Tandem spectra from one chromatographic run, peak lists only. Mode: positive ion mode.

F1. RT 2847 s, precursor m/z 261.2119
- vs 50-100%: 201.179	215.137	234.117	244.023
- s 15-50%: 173.204	199.242	204.179	219.929	225.055	243.235
- m 4-15%: 175.895	215.250

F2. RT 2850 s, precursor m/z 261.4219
- vs 50-100%: 243.134
- s 15-50%: 215.148
- m 4-15%: 172.211	220.006	238.097	244.992	256.179

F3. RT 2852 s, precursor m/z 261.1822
- vs 50-100%: 215.095	243.126
- s 15-50%: 215.227	242.158	249.023
- m 4-15%: 108.085	197.132	198.242	199.147	201.130	216.148	233.180
- w 0-4%: 172.179	189.210

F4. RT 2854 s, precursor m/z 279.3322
- vs 50-100%: 149.117	194.022	219.142
- s 15-50%: 201.144
- m 4-15%: 167.117	190.929	194.154	205.225	237.273	255.711	260.179
- w 0-4%: 204.942	208.835	223.179

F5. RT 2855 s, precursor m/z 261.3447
- vs 50-100%: 171.175	215.216	237.979	243.176
- s 15-50%: 108.085	173.187	199.189	201.198	203.181	220.135	245.058	246.211

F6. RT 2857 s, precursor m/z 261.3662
- vs 50-100%: 197.197	238.023	243.098	243.304
- s 15-50%: 189.148	205.978	215.136	225.091
- m 4-15%: 193.923	225.160

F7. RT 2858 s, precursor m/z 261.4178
- vs 50-100%: 243.241
- s 15-50%: 157.161	197.223	215.080	244.898	245.992
- m 4-15%: 163.023	179.147	217.276	219.857	220.063	225.835
- w 0-4%: 176.180

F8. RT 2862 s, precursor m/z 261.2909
- vs 50-100%: 243.156
- s 15-50%: 133.148	197.084	201.117	215.236	217.273
- m 4-15%: 143.179	202.117	207.242	215.961	218.149	225.148	238.023	242.304	245.117	258.992
- w 0-4%: 181.085	199.116

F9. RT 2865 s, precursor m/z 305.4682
- vs 50-100%: 236.960	281.936
- s 15-50%: 261.242	263.984
- m 4-15%: 91.090	178.992	184.054	240.992	245.054	276.978	282.348	282.998	284.086	286.273	293.898	295.713
- w 0-4%: 300.055

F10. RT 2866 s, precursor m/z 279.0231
- vs 50-100%: 219.113
- m 4-15%: 149.141	201.102	205.117	236.023	237.990
- w 0-4%: 232.961	236.804

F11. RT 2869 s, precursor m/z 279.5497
- vs 50-100%: 219.130
- s 15-50%: 149.147	205.123
- m 4-15%: 201.061	233.149	255.948
- w 0-4%: 193.992	250.993	251.276

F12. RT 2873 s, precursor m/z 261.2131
- vs 50-100%: 215.152	243.181
- s 15-50%: 173.120	198.086	219.164	233.280
- m 4-15%: 132.148	197.211	199.204	216.209	238.085
- w 0-4%: 207.960

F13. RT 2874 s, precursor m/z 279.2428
- vs 50-100%: 219.113
- s 15-50%: 149.122	205.169
- m 4-15%: 201.107	221.100	233.148	259.750

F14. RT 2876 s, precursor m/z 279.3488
- vs 50-100%: 219.094
- s 15-50%: 149.142	201.101	205.122
- m 4-15%: 233.100	243.307	256.077
- w 0-4%: 195.179	261.166

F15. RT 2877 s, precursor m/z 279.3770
- vs 50-100%: 219.158
- s 15-50%: 149.113	205.193
- m 4-15%: 167.086	210.899	223.208	233.254	252.180
- w 0-4%: 172.086	221.117	238.086

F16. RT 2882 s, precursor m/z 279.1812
- vs 50-100%: 219.149
- s 15-50%: 149.142
- m 4-15%: 201.141	205.107
- w 0-4%: 233.201	268.961

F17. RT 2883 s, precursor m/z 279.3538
- vs 50-100%: 219.140
- s 15-50%: 149.114	201.137	205.129	233.206
- m 4-15%: 151.180	215.117	242.201	243.229	250.868	251.105	261.158
- w 0-4%: 207.023

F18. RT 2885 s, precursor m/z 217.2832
- vs 50-100%: 171.086	200.926	201.186	202.086
- s 15-50%: 175.991	177.085	188.023
- m 4-15%: 121.073	199.173

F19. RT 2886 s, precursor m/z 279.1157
- vs 50-100%: 149.154	219.130
- s 15-50%: 201.048	205.122
- m 4-15%: 233.242	255.979
- w 0-4%: 250.078	250.930	260.960

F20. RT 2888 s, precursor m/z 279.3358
- vs 50-100%: 149.112	219.144
- s 15-50%: 205.114
- m 4-15%: 201.001	223.117	233.117	243.204	258.117
- w 0-4%: 81.117	261.064

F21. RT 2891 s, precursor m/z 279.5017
- vs 50-100%: 219.111
- s 15-50%: 149.089	205.147
- m 4-15%: 233.207
- w 0-4%: 223.054	255.915

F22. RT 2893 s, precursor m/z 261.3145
- vs 50-100%: 215.179	243.134
- s 15-50%: 173.177	199.143	242.219
- m 4-15%: 165.214	203.148	214.242	217.211	220.030	226.148	238.044	243.293	245.055	246.054
- w 0-4%: 225.164	239.179	239.992

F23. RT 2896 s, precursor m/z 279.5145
- vs 50-100%: 219.131
- s 15-50%: 149.093	201.109	205.036
- m 4-15%: 173.130	205.194	223.150	251.118	255.952
- w 0-4%: 233.292

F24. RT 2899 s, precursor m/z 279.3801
- vs 50-100%: 149.138	219.120
- s 15-50%: 201.103	205.137
- m 4-15%: 167.086	191.094	219.252	261.272	276.992
- w 0-4%: 237.867

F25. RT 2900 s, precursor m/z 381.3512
- vs 50-100%: 215.176	243.165
- s 15-50%: 169.200	199.155	225.128	261.150	275.140
- m 4-15%: 143.180	149.138	163.135	181.190	189.136	197.246	201.250	203.242	217.106	221.135	233.182	247.219	279.154	359.399	360.211

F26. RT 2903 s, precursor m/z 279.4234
- vs 50-100%: 219.125
- s 15-50%: 149.130	201.050	205.126
- m 4-15%: 233.155	234.929	251.273	255.978	259.898

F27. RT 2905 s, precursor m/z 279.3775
- vs 50-100%: 219.115
- s 15-50%: 149.139
- m 4-15%: 201.175	205.111	256.007
- w 0-4%: 204.833	251.129	274.040

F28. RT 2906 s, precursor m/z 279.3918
- vs 50-100%: 149.110	219.170
- s 15-50%: 201.178	205.131
- m 4-15%: 174.211	210.961	256.039
- w 0-4%: 137.148

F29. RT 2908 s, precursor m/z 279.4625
- vs 50-100%: 219.139
- s 15-50%: 149.130	201.181	205.107

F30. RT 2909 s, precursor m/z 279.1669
- vs 50-100%: 219.148
- s 15-50%: 149.121	201.134	205.088
- m 4-15%: 191.149	250.058	261.204
- w 0-4%: 197.242

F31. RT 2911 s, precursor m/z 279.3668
- vs 50-100%: 149.106	219.098
- s 15-50%: 205.153	219.262
- m 4-15%: 139.179	173.179	201.141	223.086	242.165	251.080	261.050

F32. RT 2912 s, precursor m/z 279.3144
- vs 50-100%: 219.132
- s 15-50%: 149.113	201.156	205.155
- m 4-15%: 223.217	255.965	263.301
- w 0-4%: 237.086

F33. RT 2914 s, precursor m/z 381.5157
- vs 50-100%: 215.182	243.150	261.173
- s 15-50%: 181.180	197.198	225.199	275.175
- m 4-15%: 143.133	147.129	149.130	169.177	183.179	184.168	187.181	199.244	201.165	233.217	257.011	293.202	321.899	363.243	377.935

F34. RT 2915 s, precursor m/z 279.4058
- vs 50-100%: 149.146	219.158
- s 15-50%: 201.133	205.157
- m 4-15%: 221.148	242.304	243.117	250.988	261.148
- w 0-4%: 223.141	256.838

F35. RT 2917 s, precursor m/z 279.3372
- vs 50-100%: 149.130	219.149
- s 15-50%: 201.130	205.079
- m 4-15%: 154.148	167.055	235.236	255.960	273.961
- w 0-4%: 190.086	241.996

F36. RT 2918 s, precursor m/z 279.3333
- vs 50-100%: 219.147
- s 15-50%: 149.113
- m 4-15%: 201.096	205.194	217.179	256.060	261.305
- w 0-4%: 234.211	237.836

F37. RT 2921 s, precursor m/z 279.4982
- vs 50-100%: 149.105	219.120
- s 15-50%: 201.093	205.197
- m 4-15%: 238.996	251.064	261.150
- w 0-4%: 255.964

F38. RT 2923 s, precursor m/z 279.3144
- vs 50-100%: 219.104
- s 15-50%: 149.131
- m 4-15%: 177.148	201.132	204.986	205.174	251.026	264.085
- w 0-4%: 167.211	223.242

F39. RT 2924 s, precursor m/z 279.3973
- vs 50-100%: 219.116
- s 15-50%: 149.112	201.152	205.093
- m 4-15%: 191.088	238.053	243.211	252.120	269.742
- w 0-4%: 237.778	255.904

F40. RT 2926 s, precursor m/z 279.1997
- vs 50-100%: 149.149	219.137
- s 15-50%: 205.074	261.294
- m 4-15%: 167.211	201.044	205.235	251.105	255.871	256.242	262.304
- w 0-4%: 179.117	237.867

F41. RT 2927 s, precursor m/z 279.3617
- vs 50-100%: 219.143
- s 15-50%: 149.111	201.143	205.183
- m 4-15%: 251.000
- w 0-4%: 211.992	233.105

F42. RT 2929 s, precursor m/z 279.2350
- vs 50-100%: 149.156	219.130
- s 15-50%: 205.115
- m 4-15%: 173.069	191.214	201.047	237.924	243.273	255.968
- w 0-4%: 190.992	205.235

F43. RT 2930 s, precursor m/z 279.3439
- vs 50-100%: 149.100	219.134
- s 15-50%: 201.123	205.141	251.015
- m 4-15%: 189.934	219.992	223.172	233.155	255.930	261.172
- w 0-4%: 215.086

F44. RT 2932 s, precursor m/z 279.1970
- vs 50-100%: 219.123
- s 15-50%: 149.081	205.163
- m 4-15%: 190.137	201.125	223.213	255.940
- w 0-4%: 263.180

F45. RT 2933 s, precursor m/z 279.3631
- vs 50-100%: 219.101
- s 15-50%: 149.099	201.118
- m 4-15%: 205.076	222.086	250.958	261.211
- w 0-4%: 243.242

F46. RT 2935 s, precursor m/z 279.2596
- vs 50-100%: 219.115
- s 15-50%: 149.115	205.108
- m 4-15%: 201.120	251.002	255.991

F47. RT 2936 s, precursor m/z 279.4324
- vs 50-100%: 149.123	219.133
- m 4-15%: 201.197	205.111	233.199	238.144	255.805
- w 0-4%: 250.989

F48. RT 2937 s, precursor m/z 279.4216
- vs 50-100%: 219.118
- s 15-50%: 149.164	201.098	205.132
- m 4-15%: 238.899	262.024
- w 0-4%: 233.086	250.970

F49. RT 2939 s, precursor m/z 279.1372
- vs 50-100%: 149.147	219.124
- s 15-50%: 205.074
- m 4-15%: 191.144	201.082	262.005
- w 0-4%: 204.182	223.023	277.054

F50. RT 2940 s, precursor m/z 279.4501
- vs 50-100%: 149.109	219.115
- s 15-50%: 201.117	205.139
- w 0-4%: 238.179

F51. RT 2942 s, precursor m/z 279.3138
- vs 50-100%: 149.102	219.123
- s 15-50%: 201.097	205.139
- m 4-15%: 159.148	250.894
- w 0-4%: 238.002	243.305	255.773

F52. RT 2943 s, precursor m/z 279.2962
- vs 50-100%: 219.105
- s 15-50%: 149.116	205.178
- m 4-15%: 167.198	201.147	209.212	223.172	274.180
- w 0-4%: 204.839	215.211	243.179

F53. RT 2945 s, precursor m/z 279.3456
- vs 50-100%: 149.102	219.125
- s 15-50%: 201.147	205.115	243.127	255.985
- m 4-15%: 167.113	223.226	250.869	261.180
- w 0-4%: 257.086

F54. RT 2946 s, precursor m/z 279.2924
- vs 50-100%: 149.091	219.121
- m 4-15%: 201.082	205.082	205.237	219.244	261.899
- w 0-4%: 223.054

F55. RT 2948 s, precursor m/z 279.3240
- vs 50-100%: 149.153	205.199	219.127
- s 15-50%: 204.859	250.939
- m 4-15%: 201.099	202.148	256.086	261.086
- w 0-4%: 233.150	238.071

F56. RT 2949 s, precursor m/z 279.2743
- vs 50-100%: 149.139	219.138
- s 15-50%: 201.124	205.115
- m 4-15%: 204.242	233.054	257.171	261.160

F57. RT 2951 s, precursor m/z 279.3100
- vs 50-100%: 149.115	219.174
- s 15-50%: 201.155	205.140
- m 4-15%: 204.810	233.086	235.117	264.949
- w 0-4%: 163.054	191.148	263.211

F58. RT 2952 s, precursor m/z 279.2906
- vs 50-100%: 149.118	219.149
- s 15-50%: 205.176
- m 4-15%: 201.115	204.868	251.014
- w 0-4%: 255.898

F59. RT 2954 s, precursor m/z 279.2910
- vs 50-100%: 219.117
- s 15-50%: 149.097	201.144	205.118
- m 4-15%: 223.186

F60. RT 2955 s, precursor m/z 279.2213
- vs 50-100%: 149.143	219.126
- s 15-50%: 201.112	205.133
- m 4-15%: 167.115	204.890	223.223

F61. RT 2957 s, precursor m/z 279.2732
- vs 50-100%: 219.137
- s 15-50%: 149.086	205.126
- m 4-15%: 201.153

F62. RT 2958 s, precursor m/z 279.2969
- vs 50-100%: 149.114	219.131
- s 15-50%: 205.147
- m 4-15%: 201.117	261.211

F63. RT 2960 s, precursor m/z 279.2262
- vs 50-100%: 149.132	219.151
- s 15-50%: 201.125	205.186
- m 4-15%: 217.086
- w 0-4%: 243.216

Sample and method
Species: Chlosyne lacinia
Method: positive mode, ion trap
Extract: methanol:water 7:3
Material: pupae
Dataset: C.lacinia e T. diversifolia
